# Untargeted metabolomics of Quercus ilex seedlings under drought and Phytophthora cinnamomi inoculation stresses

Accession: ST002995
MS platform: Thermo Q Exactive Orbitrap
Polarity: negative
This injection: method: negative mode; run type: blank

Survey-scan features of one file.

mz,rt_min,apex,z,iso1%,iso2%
667.8496,10.85,1.6e5,-,-,-
248.9712,10.86,2.9e5,-,-,-
379.1564,10.88,2.8e5,-,-,-
131.9441,10.89,1.7e6,-,-,-
114.9491,10.89,2.3e5,-,-,-
100.9299,10.89,2.0e5,-,-,-
403.1940,10.89,1.9e5,-,-,-
138.0193,10.89,1.6e5,-,-,-
455.2495,10.92,8.1e5,1,30,-
299.2586,10.92,4.1e5,-,-,-
405.1920,10.92,3.6e5,-,-,-
113.5534,10.93,4.7e5,-,-,-
473.1795,10.93,1.8e5,-,-,-
448.9096,10.93,1.5e5,-,-,-
407.1867,10.94,7.7e5,1,24,-
112.4199,10.94,4.8e5,-,-,-
96.9709,10.94,3.6e5,-,-,-
543.1614,10.94,1.5e5,-,-,-
174.9635,10.94,1.5e5,-,-,-
475.1740,10.94,3.4e5,-,-,-
431.9293,10.94,1.6e5,-,-,-
721.8623,10.94,1.5e5,-,-,-
99.9256,10.96,1.2e6,-,-,-
112.4197,10.97,6.1e5,-,-,-
132.9481,10.97,1.7e5,-,-,-
403.1940,10.97,1.6e5,-,-,-
403.2635,10.98,4.3e5,-,-,-
174.9635,10.98,1.6e5,-,-,-
113.9261,10.98,3.3e5,-,-,-
117.9189,10.99,2.5e5,-,-,-
382.9246,10.99,1.6e5,-,-,-
367.2304,11.00,8.4e5,1,20,-
132.9423,11.00,5.2e5,-,-,-
313.2379,11.00,3.1e5,-,-,-
131.9440,11.01,1.8e6,-,-,-
112.4205,11.01,9.1e5,-,-,-
113.5546,11.01,9.0e5,-,-,-
469.2651,11.01,4.2e5,1,37,-
113.0114,11.01,2.0e5,-,-,-
98.9390,11.01,1.2e6,-,-,-
